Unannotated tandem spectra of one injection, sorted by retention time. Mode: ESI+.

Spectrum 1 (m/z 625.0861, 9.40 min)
      质荷比      相对强度
 622.0311       100
 625.0870        57
 623.0355        40
 540.0096        19
 558.0210         9
 623.3776         8
 455.9879         7
 477.9942         7
 541.0081         7
 415.9727         5
 393.9742         4
 331.9599         4
 353.9575         4
 413.9724         4
 506.3445         4
 537.3341         3
 229.9263         3
 267.9415         3
 479.2951         3
 133.0909         3
 478.9952         3
 351.9636         3
 290.9338         3
 363.1935         3
 435.2595         3
 371.2479         3

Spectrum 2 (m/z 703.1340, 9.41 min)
      质荷比      相对强度
 703.1335       100
 117.0916         6
 526.3224         5
 161.1217         4
 177.1174         4
 389.2438         4
 700.4464         4
 551.3375         4
 158.9686         4
 446.2790         4
 439.2807         3
 233.1758         3
 411.2459         3
 454.2865         3
 695.4503         3
 405.2399         3
 333.1796         3
 697.4157         3
 175.1332         3
 614.3655         3
 373.2322         3
 468.2966         3
 374.2416         3
 184.8916         3
 565.3560         3
 484.4077         3
 186.1104         3
 388.7422         3

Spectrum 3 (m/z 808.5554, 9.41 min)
      质荷比      相对强度
 808.5546       100
 215.1566         4
 433.2792         3
 505.3305         3
 186.1185         3
 117.0919         3
 739.4799         3
 447.2999         3
 492.3115         3
 175.1362         2
 299.1949         2
 549.3601         2
 410.2605         2
 621.4164         2
 433.7566         2
 805.4702         2
 151.0835         2
 521.3176         2
 679.4582         2
 785.5217         2
 543.3231         2
 600.3807         2
 709.4899         2
 399.2660         2
 697.4293         2
 719.4904         2
 766.1622         2
 222.1497         2

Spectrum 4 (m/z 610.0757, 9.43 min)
      质荷比      相对强度
 610.0744       100
 563.3615        11
 447.2995        11
 117.0915         9
 389.2577         8
 505.3379         8
 445.2929         6
 419.2200         6
 551.3322         5
 103.0794         5
 333.1835         5
 446.2816         5
 431.2639         5
 487.3181         5
 313.1982         5
 315.1847         5
 308.1960         4
 527.0162         4
 607.7197         4
 460.8259         4
 410.2482         4
 433.2436         4
 439.2801         4
 448.2810         4
 503.3175         4
 159.1447         4
 400.2679         4

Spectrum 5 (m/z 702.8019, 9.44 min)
      质荷比      相对强度
 702.7969       100
  99.0820         5
 571.3585         5
 305.1588         5
 476.2993         4
 268.1565         4
 504.3140         4
 673.7747         4
 404.2405         4
 373.2332         4
 375.2398         4
 363.2057         4
 700.1140         4
 419.2622         4
 352.2168         4
 679.4682         4
 698.9342         4
 532.3510         3
 698.8869         3
 226.9598         3
 628.4053         3
 133.0872         3
 382.2259         3
 435.2677         3
 685.4247         3
 394.7468         3
 625.3880         3
 653.4079         3

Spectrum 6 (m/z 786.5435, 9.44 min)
      质荷比      相对强度
 786.5431       100
 447.2961         6
 233.1813         5
 117.0931         4
 505.3375         4
 157.1047         4
 621.4236         3
 463.2915         3
 506.3551         3
 766.1957         3
 186.1244         3
  99.0839         3
 679.4569         3
 726.7987         2
 389.2480         2
 255.1607         2
 766.5068         2
 331.2177         2
 390.2596         2
 681.4717         2
 563.3743         2
 732.1390         2
 783.3046         2
 425.7619         2
 344.7820         2
 504.3225         2
 273.1899         2
 273.1637         2

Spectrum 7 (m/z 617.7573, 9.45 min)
      质荷比      相对强度
 540.0084       100
  89.0621        49
 447.3002        49
 461.3108        46
 117.0883        44
 496.3342        38
 505.3357        37
 374.2253        36
 343.2199        33
 476.0134        33
 468.3098        33
 558.0171        32
 215.0080        31
 377.2129        31
 378.2291        30
 563.3870        30
 433.7779        29
 602.0268        29
 614.7479        29
 175.1380        28
 538.3536        26
 184.8897        26
 455.9920        25
 475.9830        25
 403.2462        25
 361.6988        24
 284.8123        24
 168.0061        24

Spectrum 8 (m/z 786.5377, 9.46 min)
      质荷比      相对强度
 786.5369       100
 447.2869         5
 117.0922         3
 563.3693         3
 621.4149         2
 389.2496         2
 233.1741         2
 505.3318         2
 313.1932         2
 737.5042         2
 166.0941         2
 244.1645         2
 766.1668         1
 159.1405         1
 688.1129         1
 619.3983         1
 157.1299         1
 157.1027         1
 331.2169         1
 387.2501         1
 622.4316         1
 766.8358         1
 186.1217         1
 273.1702         1
 767.4835         1
 371.2379         1
 564.3869         1
 177.1109         1

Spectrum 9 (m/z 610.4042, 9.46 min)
      质荷比      相对强度
 610.4050       100
 389.2509         9
 391.2296         8
 235.1538         7
 563.3752         6
 505.3365         6
 371.2405         5
 459.3044         5
 468.2998         5
 431.2618         5
 439.2799         5
 410.7513         5
 565.3605         5
 284.8098         4
 429.2919         4
 331.2111         4
 333.1841         4
  80.0595         4
 526.3362         4
 438.0742         4
 275.1859         4
 460.7924         4
 447.2893         3
 366.2221         3
 373.7419         3
 407.1349         3
 497.8010         3
 506.3385         3

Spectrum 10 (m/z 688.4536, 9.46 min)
      质荷比      相对强度
 688.4527       100
 175.1316         9
 177.1091         6
 144.0746         5
 108.0867         5
 476.3081         5
 173.0941         5
 255.1604         4
 329.1833         4
 686.7544         4
 313.1940         4
 393.2102         4
 117.0919         4
 440.2572         4
 563.3895         4
 623.3926         4
 437.2318         4
 133.0849         4
 396.2404         4
 460.3104         4
 460.2635         4
 673.6714         4
 402.2451         4
 433.2403         4
  87.0487         3
 445.2769         3
 565.3611         3
 344.2126         3

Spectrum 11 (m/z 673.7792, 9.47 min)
      质荷比      相对强度
 673.7771       100
 672.1855         5
 403.2372         5
 671.9222         4
 432.2519         4
 461.2919         4
 465.2525         4
 387.2280         4
 405.2469         4
 417.2669         4
 475.3007         3
 507.3098         3
 133.0863         3
 549.3516         3
 439.2746         3
 352.2252         3
 607.4004         3
 351.7986         3
 493.3711         3
 637.4117         3
 621.4141         3
 389.2434         3
 424.7693         3
 319.1726         3
 433.2665         3
  88.0494         3
 117.0939         3
 295.2018         3

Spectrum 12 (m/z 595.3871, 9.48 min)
      质荷比      相对强度
 595.3851       100
 447.2883        10
 289.1528         6
 389.2416         6
 313.1910         5
 505.3199         5
 592.8743         5
 592.6830         5
 133.0818         5
 475.8030         5
 124.0895         4
 464.2859         4
 388.7392         4
 333.1813         4
 184.8842         4
 348.2003         4
 391.2213         4
 344.2313         4
  97.1001         4
 232.1387         4
 359.2105         4
 461.3142         4
 563.3628         4
 507.3207         4
 108.0862         4
 158.9669         4
 157.1034         4
 342.2127         3

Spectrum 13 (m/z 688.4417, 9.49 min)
      质荷比      相对强度
 688.4422       100
 447.2882         6
 389.2520         5
 556.3285         4
 389.2278         4
 349.1821         4
 679.4479         4
 672.8970         4
 115.0764         3
 353.1925         3
 133.0835         3
 429.2773         3
 313.1914         3
 393.2105         3
 440.7591         3
 440.2530         3
 491.3018         3
 537.3240         3
  89.0555         3
 448.2815         3
 625.3610         3
 103.0334         3
 563.3735         3
 611.3566         3
 365.2185         3
 418.7664         3
 483.3250         3
 568.3693         3

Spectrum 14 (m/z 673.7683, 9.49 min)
      质荷比      相对强度
 673.7666       100
 389.2497         4
 483.7884         4
 447.2769         3
 330.1929         3
 345.1931         3
 418.2492         3
 117.0897         3
 133.0853         3
 381.2193         3
 454.2721         3
 173.0913         3
 305.1469         3
 351.7090         3
 432.2629         3
 333.1798         3
 419.2314         3
 504.3191         3
 425.2637         3
 175.1305         3
 395.2258         3
 403.2420         3
 476.2964         3
 449.2654         3
 480.2880         3
 331.2016         2
 366.2244         2
 579.3507         2

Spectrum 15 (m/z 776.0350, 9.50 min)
      质荷比      相对强度
 505.3271       100
 389.2448        98
 621.4066        77
 563.3641        77
 447.2843        74
 175.1332        72
 157.1211        59
 117.0906        55
 371.2331        43
 737.4961        42
 331.2023        41
 255.1524        39
 448.2887        38
 619.3930        32
 506.3280        28
 677.4251        27
 157.1012        27
 133.0838        26
 233.1703        26
 679.4423        25
 445.2691        24
 429.2799        24
 503.3062        24
 622.4130        23
 773.1429        23
 313.1906        23
 561.3536        22
 603.4059        22

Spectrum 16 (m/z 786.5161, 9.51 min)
      质荷比      相对强度
 786.5151       100
 447.2806         3
 505.3148         2
 389.2405         2
 186.1157         2
 766.4827         2
 313.1922         2
 175.1257         1
 117.0869         1
 563.3689         1
 737.4778         1
 621.4031         1
 371.2283         1
 157.0998         1
 766.8007         1
 115.0717         1
 679.4348         1
 564.3557         1
 448.2745         1
 429.2827         1
 506.3273         1
 331.1993         1
 390.2440         1
 766.1570         1
 215.1364         1
 519.3223         1
 784.7794         1
 784.1306         1

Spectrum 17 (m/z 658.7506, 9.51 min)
      质荷比      相对强度
 658.7487       100
 133.0842         6
 656.4014         5
 563.3636         4
 433.2706         4
 432.2581         4
 459.2787         4
 419.2559         4
 439.2669         4
 521.3084         4
 117.0882         4
 635.9371         4
 446.2634         4
 381.2332         4
 424.7505         4
 639.1445         4
 177.1023         3
 463.2766         3
 657.1238         3
 429.2725         3
 488.3076         3
 595.3516         3
 487.3017         3
 461.2847         3
 333.1834         3
 405.2334         3
 505.3069         3
 477.2848         3

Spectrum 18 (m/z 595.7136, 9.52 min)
      质荷比      相对强度
 595.7140       100
 447.2858        11
 446.2737        10
 503.3110         9
 177.1033         9
 447.2751         8
 405.2346         8
 186.1174         8
 233.0760         8
 313.1944         7
 563.3588         7
 389.2332         7
 593.6485         7
 255.0521         6
 523.3210         6
 579.3583         6
 592.6540         6
 409.2481         6
 370.2003         6
 439.7487         6
 460.2676         6
 575.3459         6
 429.2686         5
 495.8286         5
 301.1457         5
 329.1885         5
 342.2128         5
 380.7353         5

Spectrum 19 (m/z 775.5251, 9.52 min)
      质荷比      相对强度
 389.2377       100
 117.0879        97
 447.2792        96
 563.3606        67
 621.3961        63
 313.1895        55
 175.1272        44
 679.4384        42
 233.1687        42
 505.3166        42
 331.1986        40
 722.4498        40
 108.0839        36
 371.2276        35
 738.4769        34
 166.0843        33
 737.4799        33
 157.1185        32
 622.4036        32
 503.2998        30
 680.4462        29
 752.1330        29
 751.8116        28
 115.0718        26
 118.0902        25
 273.1917        25
 722.1127        24
 210.1169        24

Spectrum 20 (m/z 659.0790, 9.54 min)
      质荷比      相对强度
 659.0781       100
 621.3990         4
 563.3548         3
 541.3350         3
 175.1278         3
 657.1442         3
 373.2256         3
 447.2748         3
 342.2167         3
 157.0950         3
 433.2570         3
 364.8878         3
 388.2182         3
 595.3393         3
 419.2442         3
 349.1672         3
 512.2936         2
 177.1059         2
 184.8837         2
 483.2871         2
 555.3542         2
 363.1902         2
 434.2677         2
 271.1409         2
 392.2235         2
 405.2269         2
 523.2985         2
 540.8334         2

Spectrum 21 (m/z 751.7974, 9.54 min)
      质荷比      相对强度
 751.7979       100
 117.0893         7
 477.2806         6
 360.1988         5
 437.2119         5
 177.1042         5
 535.3081         5
 497.3077         5
 190.8974         4
 707.7751         4
 483.2794         4
 719.4034         4
 162.1051         4
 144.0763         4
 175.1283         4
 543.7158         4
 319.1211         4
 639.7364         4
 455.7550         4
 706.7443         4
 749.7111         4
 412.7341         4
 490.7947         4
 749.4724         4
 103.0756         3
 380.2158         3
 459.7855         3
 749.6564         3

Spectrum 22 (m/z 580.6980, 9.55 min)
      质荷比      相对强度
 580.6952       100
 117.0867         7
 447.2829         7
 535.3397         6
 450.9367         6
 576.1797         6
 135.0730         6
 313.6776         6
 482.2794         5
 313.1811         5
 563.3508         5
 505.3140         5
 569.8537         5
 403.7132         5
 157.0950         5
 379.1235         5
 315.2126         5
 560.4794         5
  87.0408         5
 226.0230         5
 103.0332         5
 453.2699         5
 454.2312         4
 574.8730         4
 536.0943         4

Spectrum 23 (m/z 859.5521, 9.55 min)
      质荷比      相对强度
 859.5510       100
 175.1266         4
 535.3221         4
 419.2447         4
 361.2035         3
 172.1029         3
 505.3172         3
 294.1362         3
 412.2577         3
 800.5378         3
 186.1140         3
 801.4549         3
 150.0888         3
 184.8864         3
 659.0914         3
 144.0763         3
 147.1009         3
 815.1813         3
 816.5345         3
 752.4699         3
 801.8417         3
 805.5146         3
 477.2771         3
 736.7947         3
 751.4754         3
 800.2229         3
 440.7162         3
 857.1925         3

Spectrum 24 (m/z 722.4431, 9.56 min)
      质荷比      相对强度
 722.4398       100
 391.2182         4
 667.4299         4
 475.2771         4
 419.2441         3
 490.7877         3
 352.7029         3
 535.3105         3
 673.4095         3
 449.2520         3
 463.2556         3
 439.2535         3
 435.2320         3
 461.7782         3
 374.2188         3
 231.1240         3
 388.2137         3
 440.2301         3
 526.3144         3
 668.4054         2
 389.2286         2
 719.4322         2
 483.2881         2
 685.3968         2
 584.3506         2
 621.8939         2
 173.0999         2
 365.1996         2

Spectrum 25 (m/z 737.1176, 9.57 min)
      质荷比      相对强度
 737.1160       100
 166.0842         5
 476.2667         5
 151.1982         4
 693.4198         4
 188.0939         4
 388.7132         3
 688.0958         3
 548.3185         3
 469.2638         3
 549.8091         3
 709.4349         3
 579.3518         3
 695.4242         3
 117.0885         3
  89.0602         3
 115.0672         3
 553.3122         3
 186.1219         3
 682.4600         3
  99.0757         2
 213.0999         2
 679.4230         2
 735.0533         2
 697.4050         2
 104.0741         2
 284.8022         2
 687.4077         2

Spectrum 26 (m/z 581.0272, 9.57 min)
      质荷比      相对强度
 581.0295       100
 579.3265        33
 491.2790        12
 175.1318        11
 447.2669        10
 303.1703         9
 482.8029         9
 463.2788         9
 351.6999         8
 540.8220         8
 578.6487         8
 293.1693         8
 389.2333         8
 205.9097         8
 380.2160         8
 476.2604         8
 296.3331         7
 242.8401         7
 309.1089         7
 142.9390         7
 331.1471         7
 453.2698         7
 115.0723         7
 302.1273         7
 569.2950         7
 216.0526         7
 468.2558         7
 385.1899         7

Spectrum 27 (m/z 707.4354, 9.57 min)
      质荷比      相对强度
 707.4322       100
 704.7686         8
 359.2093         7
 659.4022         7
 151.0779         7
 425.2394         7
 333.1676         7
 659.0762         6
 621.8517         6
 133.0784         6
 659.7501         6
 626.3777         5
 688.4266         5
 497.7907         5
 115.0723         5
 681.4057         5
 403.2284         5
 496.2890         5
 667.3987         5
 259.1590         5
 395.2354         5
 315.1638         5
 396.2221         5
 432.2385         5
 650.3640         5
 705.4389         5
 705.7550         5
 377.1960         4

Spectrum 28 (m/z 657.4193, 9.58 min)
      质荷比      相对强度
 654.0706       100
 389.2290        93
 621.3846        81
 563.3513        60
 505.3082        57
 447.2653        55
 175.1267        54
 617.1166        54
 313.1883        51
  89.0564        49
 537.2953        48
 332.1934        47
 157.0943        46
 654.3986        45
 173.0963        45
 454.2528        45
 322.1830        44
 363.1805        42
 396.2252        41
 506.3140        39
 458.2821        37
 654.7292        37
 133.0832        36
 595.3358        36
 555.1827        36
 409.2495        35
 605.3705        35

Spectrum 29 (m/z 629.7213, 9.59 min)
      质荷比      相对强度
 629.7202       100
 627.8682         7
 405.2271         6
 505.3039         5
 438.2753         4
 417.2408         4
 621.3914         4
 447.2734         4
 368.1911         4
 628.1296         3
 448.2573         3
 410.2327         3
 389.2307         3
 603.4001         3
 255.1477         3
 424.7458         3
 371.2239         3
 410.7457         3
 108.0790         3
 195.1151         3
 504.2975         3
 331.1937         3
 351.2058         3
 489.7946         3
 491.2927         3
 555.3290         3
 433.2500         3
 409.7465         3

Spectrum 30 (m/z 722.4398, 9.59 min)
      质荷比      相对强度
 722.4418       100
 720.7167         6
 366.2198         4
 117.0868         4
 433.2538         4
 115.0711         4
 505.3051         4
 549.3145         4
 679.4326         4
 719.7513         3
 151.0751         3
 233.1671         3
 419.2397         3
 505.7921         3
 425.7419         3
 482.7894         3
 526.2885         3
 409.2556         3
 319.1559         3
 393.1937         3
 476.2683         3
 570.3298         3
 447.2440         3
 512.3015         3
 361.2024         3
 653.3848         3
 476.7824         3
 410.2475         3

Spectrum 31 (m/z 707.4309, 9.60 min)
      质荷比      相对强度
 707.4330       100
 117.0856         5
 454.2629         5
 490.2845         5
 407.2280         4
  99.0735         4
 658.7405         3
 396.7215         3
 107.0682         3
 548.3248         3
 235.1454         3
 315.1800         3
 395.2255         3
 375.2223         3
 432.2416         3
 659.0678         3
 533.3124         3
 511.2999         3
 410.2477         3
 526.3090         3
 686.2866         3
 705.6785         3
 373.2057         3
 118.0899         3
 333.1735         3
 537.3038         2
 505.3199         2
 233.1621         2

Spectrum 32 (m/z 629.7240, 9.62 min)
      质荷比      相对强度
 629.7227       100
 447.2696        10
 565.3278         4
 389.2315         4
 505.3097         4
 563.3535         4
 409.2440         4
 621.3895         4
 157.1134         4
 380.2278         4
 117.0849         4
 391.2086         4
 468.2758         3
 627.8839         3
 255.1467         3
 555.3310         3
 187.1068         3
 507.2839         3
 371.2263         3
 133.0790         3
 495.2980         3
 352.1968         3
 627.6191         3
 628.1289         3
 197.1085         2
 439.2616         2
 331.1885         2
 223.1258         2

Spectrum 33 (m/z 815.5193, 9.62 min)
      质荷比      相对强度
 815.5201       100
 389.2326         3
 175.1273         3
 447.2683         3
 621.3928         3
 117.0868         3
 737.4607         2
 795.5149         2
 679.4268         2
 771.1524         2
 390.2375         2
 505.3117         2
 186.1147         2
 651.3885         2
 371.2217         2
 622.3998         1
 761.1129         1
 233.1608         1
 506.3113         1
 771.7891         1
 487.3051         1
 284.8041         1
 101.0925         1
 764.2691         1
 762.4401         1
 470.3409         1
 564.3434         1
 426.6751         1

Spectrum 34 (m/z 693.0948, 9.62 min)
      质荷比      相对强度
 693.0946       100
 644.3962         5
 117.0845         4
 691.0832         3
 681.4102         3
 424.7529         3
 192.9974         3
 450.2583         3
 690.0864         3
 555.8353         3
 645.0759         3
 439.7650         2
 475.2760         2
 115.0705         2
 405.2219         2
 449.2496         2
 347.1907         2
 519.2879         2
 535.3173         2
 483.7634         2
 645.4059         2
 184.8833         2
 438.7538         2
 107.9653         2
 389.1987         2
 497.2971         2
 589.8795         2

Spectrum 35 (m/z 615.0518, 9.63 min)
      质荷比      相对强度
 615.0479       100
 447.2772         6
 417.7370         5
 233.1640         4
 446.2664         4
  81.0676         4
 333.1722         4
 507.2964         4
 389.2326         4
 217.0654         3
 117.0832         3
 505.3143         3
 157.1140         3
 361.1999         3
 592.3492         3
 604.5945         3
 487.2919         3
  80.9442         3
 603.4003         3

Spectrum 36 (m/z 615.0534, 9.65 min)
      质荷比      相对强度
 615.0523       100
 371.2248         5
 563.3467         4
 389.2334         4
 613.3746         4
 447.2750         3
 405.2312         3
 460.7871         3
 184.8836         3
 390.2567         3
 446.2588         3
 574.3796         3
 504.3096         3
 331.1928         3
 613.2999         3
 347.1841         3
 233.1630         3
 359.2135         3
 475.2884         3
 521.3178         3
 157.1134         3
  87.0425         3
 433.2637         3
 505.3327         3
 380.2416         3
 445.2541         3
 565.3364         3
 395.2468         3

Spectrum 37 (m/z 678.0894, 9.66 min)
      质荷比      相对强度
 678.0895       100
 117.0863         6
 675.4041         6
 505.3282         4
 664.8906         3
 653.3890         3
 388.2217         3
 366.2169         3
 675.6538         3
 468.7807         3
 507.2874         3
 417.7450         3
 409.7428         3
 347.1835         3
 289.1660         3
 175.1266         2
 205.1331         2
 675.7483         2
 489.2844         2
 396.2230         2
 405.2294         2
 535.3372         2
 133.0796         2
 319.1672         2
 267.1598         2
 108.0828         2
 374.2043         2
 233.8116         2

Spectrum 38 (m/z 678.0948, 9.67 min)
      质荷比      相对强度
 678.0922       100
 675.4156         4
 447.2735         4
 133.0802         3
 177.1058         3
 343.1898         3
 505.3123         3
 424.2476         2
 665.4109         2
  99.0757         2
 381.2182         2
 675.9177         2
 363.1834         2
 676.1658         2
 547.3258         2
  89.0579         2
 117.0884         2
 389.2335         2
 388.7281         2
 380.2345         2
 139.0674         2
 429.2611         2
 233.1670         2
 417.2454         2
 496.3090         2
 366.2120         2
 439.2656         2
 305.1451         2

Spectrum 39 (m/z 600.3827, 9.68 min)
      质荷比      相对强度
 600.3805       100
 347.1964         6
 453.2688         5
 157.1181         5
 115.0696         5
 463.2711         5
 175.1321         4
 342.2109         4
 447.2785         4
 158.9574         4
 506.3110         4
 424.2527         4
 387.2139         4
 521.3041         4
 505.3188         4
 117.0894         3
 561.3339         3
 395.2493         3
 331.1874         3
 487.3063         3
 593.3604         3
 593.4112         3
 482.3051         3
 361.2062         3
 459.2719         3
 592.3076         3
 157.0957         3
 191.1757         3

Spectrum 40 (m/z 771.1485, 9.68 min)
      质荷比      相对强度
 771.1500       100
 175.1264         6
 177.1076         5
 454.2755         5
 375.2056         5
 722.7919         5
 716.7737         5
 115.0726         5
 403.2360         5
 476.2747         4
 753.4642         4
 461.7650         4
 133.0849         4
 271.1421         4
 453.2592         4
 722.4462         4
 440.2523         4
 600.3681         4
 117.0901         4
  89.0564         4
 681.4171         4
 739.4484         4
 349.1631         4
 343.2008         4
 754.4776         4
 750.5131         3
 331.1869         3
 606.3828         3

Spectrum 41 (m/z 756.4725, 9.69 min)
      质荷比      相对强度
 756.4722       100
 133.0798         7
 432.2539         5
 702.4339         4
 702.0869         4
 389.2126         4
 342.7592         4
 591.8723         4
 686.4204         4
 447.2609         3
 593.3641         3
 708.1046         3
 381.2167         3
 725.4444         3
 461.7718         3
 483.2948         3
 707.7819         3
 117.0843         3
 570.8265         3
 468.2763         3
 409.7406         3
 382.2091         3
 753.4637         3
 721.4461         3
 477.2911         3
 526.3171         3
 147.1002         3
 151.0847         3

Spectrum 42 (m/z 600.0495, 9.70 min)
      质荷比      相对强度
 600.0473       100
 303.1644         6
 453.2772         6
 389.2412         6
 535.3270         5
  90.9751         4
 408.2368         4
 380.2267         4
 331.1996         4
 569.3622         4
 409.2575         4
 477.2853         4
 563.3582         4
 549.3483         4
 447.2785         3
 361.2102         3
 506.3364         3
 101.0588         3
 438.2720         3
 313.1907         3
 184.9095         3
  99.0802         3
 374.2227         3
 483.7864         3
 371.2415         3
 372.2259         3

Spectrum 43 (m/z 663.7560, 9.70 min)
      质荷比      相对强度
 663.7561       100
 446.2650         5
 117.0854         5
 493.2842         5
 313.1938         5
 115.0715         4
 108.0840         4
 177.1083         4
 424.7657         4
 417.2480         3
 453.7775         3
 477.2927         3
 133.0791         3
 175.1275         3
 433.2602         3
 375.2250         3
 641.4020         3
 157.1163         3
 197.1071         3
 377.2025         3
 591.8650         3
 661.0709         3
 389.2383         2
 526.3299         2
 405.2384         2
 479.2625         2

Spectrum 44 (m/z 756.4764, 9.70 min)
      质荷比      相对强度
 756.4763       100
 396.2314         7
 347.1958         5
 523.2930         5
 389.2193         4
 381.2251         4
 333.1787         4
 707.8047         3
 498.2933         3
 505.2997         3
 702.1088         3
 439.2748         3
 133.0794         3
 425.2375         3
 571.8219         3
 374.2075         3
 419.2455         3
 191.1219         3
 620.8718         3
 579.3531         3
 468.7861         3
 151.0840         3
 491.2922         3
 563.3488         3
 726.4456         3
  90.0559         3
 343.1870         3
  99.0761         3

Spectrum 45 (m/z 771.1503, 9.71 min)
      质荷比      相对强度
 771.1501       100
 133.0818        10
 446.2848         7
 144.0726         7
 727.1160         6
 629.8747         6
 727.7784         5
 327.2108         5
 769.4329         5
 410.7368         5
 367.2109         4
 693.7568         4
 768.7776         4
 404.7198         4
 541.3311         4
 368.1975         4
 411.2365         4
 455.7573         4
 551.6805         4
 418.7446         4
 726.7839         4
 395.7523         4
 752.7998         4
 583.3066         4
 768.3735         4
 357.7040         4
 359.1982         4
 403.2351         4

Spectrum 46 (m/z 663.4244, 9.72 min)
      质荷比      相对强度
 663.4239       100
 319.1645         4
 117.0892         3
  89.0573         3
 461.2762         3
 389.2389         3
 115.0713         3
 395.2384         3
 347.1899         3
  99.0790         3
 233.1706         3
 521.3196         3
 431.2595         3
 255.1551         2
 548.3372         2
 447.2794         2
 491.3054         2
 371.2231         2
 439.2651         2
 475.7982         2
 623.3782         2
 633.3997         2
 175.1243         2
 409.2612         2
 133.0846         2
 561.3324         2

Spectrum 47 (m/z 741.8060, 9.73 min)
      质荷比      相对强度
 741.8062       100
  89.0568         6
 374.2141         4
 425.2508         4
 446.2728         4
 175.1292         4
 405.2288         3
 421.2310         3
 739.4518         3
 449.2664         3
 418.7464         3
 133.0826         3
 461.7756         3
 687.7658         3
 221.1244         3
 686.7872         3
 692.7677         3
 447.2878         3
 378.2192         3
 417.2480         3
 361.2118         3
 117.0892         3
 489.3091         3
 511.3092         3
 360.7181         2
 693.1110         2
 712.1169         2
 738.7779         2

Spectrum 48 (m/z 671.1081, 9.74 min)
      质荷比      相对强度
 374.2168       100
 505.3235        79
 363.1875        71
 108.0811        68
 479.2659        63
 151.0773        63
 150.0907        59
 175.1302        54
 421.2296        54
 425.2477        54
 313.1884        52
 380.2357        52
 554.8391        51
 305.1468        50
 648.7499        50
 389.2383        49
 432.2481        49
 447.2800        49
 133.0820        48
 496.3207        48
 402.2518        47
 454.2670        46
 653.4003        46
 496.8084        45
 409.2621        44
 668.7308        44
 367.2069        43
 541.3386        43

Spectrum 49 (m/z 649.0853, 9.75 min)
      质荷比      相对强度
 649.0822       100
 447.2790         8
 446.2714         4
 389.2406         4
 468.2791         4
 637.3907         4
 331.2018         3
 373.2206         3
 115.0708         3
 621.4025         3
 392.2172         3
 505.3129         3
 607.3925         3
 215.1351         3
 302.1998         3
 409.2467         3
 477.2892         3
 361.2076         3
 371.2387         3
 507.2946         3
 405.2268         3
 491.3063         3
 359.7162         3
 317.1870         3
 116.0784         3
 518.3309         3
  79.0663         2
 449.2617         2

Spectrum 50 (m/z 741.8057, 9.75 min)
      质荷比      相对强度
 741.8033       100
 197.1066         4
 391.2167         4
 410.2361         3
 498.3030         3
  99.0809         3
 497.3027         3
 556.3455         2
 432.7580         2
  87.0422         2
 505.3080         2
 722.4599         2
 563.3424         2
 664.4198         2
 695.0697         2
 549.3381         2
 701.1787         2
 144.0734         2
 512.8056         2
 177.1058         2
 607.3766         2
 175.1266         2
 691.9391         2
 115.0718         2
 537.3168         2
 663.4243         2
 693.1018         2
 693.4299         2

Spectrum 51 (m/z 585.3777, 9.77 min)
      质荷比      相对强度
 585.3775       100
 402.2529         7
 489.3225         7
 505.3235         7
 373.2267         6
 313.1922         6
 563.3669         6
 433.2631         6
 447.2875         5
  81.0281         5
 571.5489         5
 115.0898         5
 257.0506         4
 374.2285         4
 580.1547         4
 344.2072         4
  90.9793         4
 372.7302         4
 376.2340         4
 330.2038         4

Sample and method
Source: Mus musculus
Instrument: maXis
Sample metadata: time: day of treatment: d2; treatment: 2FL in drinking water; method: C18 reverse phase, positive ESI LC-MS/MS; treatment stage: Treatment; material: feces
